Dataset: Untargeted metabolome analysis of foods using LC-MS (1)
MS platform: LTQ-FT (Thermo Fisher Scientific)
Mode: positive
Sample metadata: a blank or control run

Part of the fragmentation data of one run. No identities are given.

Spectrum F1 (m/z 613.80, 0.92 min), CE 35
521.10(999)

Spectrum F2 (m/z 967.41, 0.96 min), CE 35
392.47(999)

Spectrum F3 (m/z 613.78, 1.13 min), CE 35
158.98(999)
581.46(451)
240.62(201)

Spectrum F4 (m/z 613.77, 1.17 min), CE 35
235.35(999)

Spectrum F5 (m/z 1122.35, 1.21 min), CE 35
335.93(999)

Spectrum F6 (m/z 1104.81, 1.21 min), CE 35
458.73(999)
308.56(679)

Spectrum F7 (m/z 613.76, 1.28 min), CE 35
442.72(999)
453.33(629)

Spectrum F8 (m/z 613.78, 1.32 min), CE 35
192.37(999)

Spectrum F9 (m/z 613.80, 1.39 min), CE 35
480.31(999)

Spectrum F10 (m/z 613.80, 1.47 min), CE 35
465.22(999)

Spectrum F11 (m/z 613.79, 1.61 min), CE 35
576.83(999)
319.41(481)

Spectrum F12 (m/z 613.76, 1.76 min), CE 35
503.38(999)

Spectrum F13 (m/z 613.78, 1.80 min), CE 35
200.67(999)

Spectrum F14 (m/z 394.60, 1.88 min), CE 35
258.87(999)

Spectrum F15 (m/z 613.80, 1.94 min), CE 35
241.46(999)

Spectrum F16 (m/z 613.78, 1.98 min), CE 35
363.70(999)

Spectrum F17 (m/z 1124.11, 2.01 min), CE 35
860.27(999)
653.58(557)

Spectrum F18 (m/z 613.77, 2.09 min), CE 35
470.24(999)

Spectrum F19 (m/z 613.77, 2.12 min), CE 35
502.93(999)
241.69(868)

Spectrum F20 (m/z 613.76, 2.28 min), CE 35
417.37(999)

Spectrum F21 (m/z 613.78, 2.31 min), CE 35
531.44(999)
464.24(672)

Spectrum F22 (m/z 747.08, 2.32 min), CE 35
655.36(999)

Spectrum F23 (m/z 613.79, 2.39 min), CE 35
529.24(999)

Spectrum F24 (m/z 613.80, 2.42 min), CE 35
507.68(999)

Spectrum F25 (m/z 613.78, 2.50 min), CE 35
322.68(999)

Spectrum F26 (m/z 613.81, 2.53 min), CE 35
288.07(999)

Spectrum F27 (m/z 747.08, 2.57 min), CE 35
692.58(999)

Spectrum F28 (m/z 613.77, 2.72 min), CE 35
338.60(999)
443.76(509)

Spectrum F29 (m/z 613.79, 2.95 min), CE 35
167.88(999)

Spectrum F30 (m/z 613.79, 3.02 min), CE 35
449.65(999)
443.60(718)

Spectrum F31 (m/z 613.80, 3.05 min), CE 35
436.99(999)

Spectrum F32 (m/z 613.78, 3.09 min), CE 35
548.99(999)

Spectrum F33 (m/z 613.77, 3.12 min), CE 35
219.40(999)

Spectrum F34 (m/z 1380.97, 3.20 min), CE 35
997.78(999)
522.44(993)
699.92(587)
531.54(465)

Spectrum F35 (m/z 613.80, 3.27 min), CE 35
194.24(999)
249.55(353)

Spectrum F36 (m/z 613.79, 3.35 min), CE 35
481.51(999)

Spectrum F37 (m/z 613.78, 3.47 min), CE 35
542.15(999)
226.37(591)
607.84(544)

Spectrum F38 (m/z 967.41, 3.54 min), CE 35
396.50(999)

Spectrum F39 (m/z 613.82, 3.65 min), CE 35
524.42(999)

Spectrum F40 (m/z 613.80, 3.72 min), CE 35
267.60(999)
238.33(552)
230.38(365)

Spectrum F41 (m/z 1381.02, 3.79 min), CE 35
927.82(999)
457.08(384)

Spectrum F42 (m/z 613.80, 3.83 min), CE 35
178.27(999)

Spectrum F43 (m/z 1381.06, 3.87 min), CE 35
1034.81(999)

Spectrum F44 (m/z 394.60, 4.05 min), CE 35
176.82(999)

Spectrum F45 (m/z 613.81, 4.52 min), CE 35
233.45(999)

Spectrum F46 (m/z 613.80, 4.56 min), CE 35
422.33(999)

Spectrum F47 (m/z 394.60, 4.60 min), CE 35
347.37(999)

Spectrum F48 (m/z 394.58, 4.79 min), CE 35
262.37(999)

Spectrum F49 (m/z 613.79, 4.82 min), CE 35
497.15(999)

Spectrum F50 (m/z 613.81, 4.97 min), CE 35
398.81(999)

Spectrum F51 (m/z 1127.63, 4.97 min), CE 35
1050.26(999)

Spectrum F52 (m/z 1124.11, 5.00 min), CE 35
887.43(999)
573.57(537)

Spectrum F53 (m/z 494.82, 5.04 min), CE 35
453.88(999)
471.44(67)

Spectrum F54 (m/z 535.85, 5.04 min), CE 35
494.46(999)
526.67(791)
516.04(569)
475.39(547)
521.83(332)
223.30(289)
519.05(256)
317.58(203)
312.51(191)
271.22(142)
528.58(138)
313.27(124)
430.59(81)
495.09(44)

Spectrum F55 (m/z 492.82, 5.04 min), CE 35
451.91(999)
469.42(62)
468.67(46)
448.43(27)

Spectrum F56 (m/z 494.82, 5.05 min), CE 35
454.77(999)
453.79(95)
472.08(93)
472.71(35)
406.72(25)

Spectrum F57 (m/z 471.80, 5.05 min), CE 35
453.85(999)

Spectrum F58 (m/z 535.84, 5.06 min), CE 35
532.35(999)
470.25(750)
313.17(405)
373.34(386)
494.49(377)
430.08(372)
375.60(224)
312.18(91)

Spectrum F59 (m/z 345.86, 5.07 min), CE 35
325.32(999)
283.20(195)
322.94(148)
327.46(139)
217.61(135)
299.02(116)
299.88(112)
92.80(84)
267.82(72)
326.76(48)
328.31(44)

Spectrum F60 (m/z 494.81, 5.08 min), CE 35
453.87(999)
465.95(165)
389.06(91)
327.34(34)

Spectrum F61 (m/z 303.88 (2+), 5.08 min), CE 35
262.96(999)
283.20(856)
292.12(394)
283.92(116)
280.91(80)
280.27(49)

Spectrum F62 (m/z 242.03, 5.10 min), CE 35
200.92(999)
213.73(87)
195.93(59)
207.20(52)
222.98(38)
186.19(38)
224.20(38)
101.26(21)

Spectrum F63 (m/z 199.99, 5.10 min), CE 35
158.93(999)
98.08(61)
82.62(48)
122.14(28)

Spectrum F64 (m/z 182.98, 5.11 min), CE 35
141.92(999)

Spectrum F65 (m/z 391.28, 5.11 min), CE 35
261.60(999)
273.80(588)
280.07(588)
350.83(548)
346.34(509)
149.08(470)
285.97(386)
149.96(309)
103.10(281)
349.72(228)
274.87(215)

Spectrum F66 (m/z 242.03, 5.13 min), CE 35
200.96(999)
224.15(99)
99.32(30)
218.37(28)
214.04(26)
199.92(25)
225.51(21)

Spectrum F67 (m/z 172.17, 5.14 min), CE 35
130.77(999)
154.04(543)
141.73(52)
110.11(36)
99.48(33)
112.94(25)
114.73(22)
120.96(22)

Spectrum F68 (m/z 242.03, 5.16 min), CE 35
200.82(999)
224.02(160)
230.66(96)
199.11(31)

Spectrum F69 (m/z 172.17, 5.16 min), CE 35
130.96(999)
154.13(701)
130.03(105)
113.14(98)

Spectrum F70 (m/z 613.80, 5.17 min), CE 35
572.50(999)

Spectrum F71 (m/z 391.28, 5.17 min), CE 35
148.93(999)
280.37(918)
166.97(841)
350.58(662)
365.12(638)
168.08(387)
359.31(182)

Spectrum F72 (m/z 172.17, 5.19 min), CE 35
130.77(999)
154.13(551)
79.20(80)
153.24(73)

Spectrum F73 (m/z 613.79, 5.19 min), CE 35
613.90(999)
596.24(471)
455.18(370)

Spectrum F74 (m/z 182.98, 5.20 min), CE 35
141.95(999)

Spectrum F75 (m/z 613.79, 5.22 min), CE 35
572.71(999)
329.08(479)
613.77(223)

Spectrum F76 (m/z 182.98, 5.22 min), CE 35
141.86(999)

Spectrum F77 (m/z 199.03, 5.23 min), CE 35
157.94(999)
124.86(195)
69.89(133)
114.04(98)
171.32(78)
83.00(77)
111.23(58)
107.13(53)
120.70(43)
79.67(38)
98.03(38)
126.95(36)
163.13(36)
95.93(22)

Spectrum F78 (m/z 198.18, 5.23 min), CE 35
107.02(999)
96.91(676)
98.92(534)
156.81(438)
128.08(424)
82.96(414)
93.15(351)
100.20(319)
180.19(305)
120.99(294)
162.98(242)
170.10(226)
109.02(222)
67.03(214)

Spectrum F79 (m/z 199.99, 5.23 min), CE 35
158.86(999)
111.09(46)
95.06(39)
93.97(38)
182.20(24)
120.09(21)

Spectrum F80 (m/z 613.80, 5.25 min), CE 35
592.20(999)

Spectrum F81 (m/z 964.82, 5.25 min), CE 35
466.06(999)

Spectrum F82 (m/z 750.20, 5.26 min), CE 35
640.94(999)
672.48(758)
731.71(370)
585.07(189)

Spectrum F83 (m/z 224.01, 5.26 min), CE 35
182.94(999)
200.56(244)
189.28(31)
208.12(29)
207.28(25)
206.00(21)

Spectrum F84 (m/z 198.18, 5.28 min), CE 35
156.91(999)
96.97(668)
82.89(516)
128.26(438)
107.05(327)
174.29(298)
163.14(280)
111.15(267)
125.07(253)
68.90(253)
85.93(248)
121.00(244)
99.96(173)
93.07(169)

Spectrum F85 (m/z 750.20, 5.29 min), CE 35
670.58(999)

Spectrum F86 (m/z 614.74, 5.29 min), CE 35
595.84(999)
399.52(925)
299.68(536)
534.83(462)

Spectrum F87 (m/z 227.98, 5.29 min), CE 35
186.92(999)
209.97(90)
134.99(76)
205.12(34)
170.01(27)
116.48(23)

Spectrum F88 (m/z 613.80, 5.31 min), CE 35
481.06(999)
357.65(562)

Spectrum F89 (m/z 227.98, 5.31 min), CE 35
186.95(999)
211.22(61)
210.09(32)
163.25(22)

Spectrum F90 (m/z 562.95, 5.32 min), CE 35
308.33(999)

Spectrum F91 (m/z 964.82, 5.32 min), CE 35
957.53(999)
648.81(281)
929.15(253)
864.19(228)
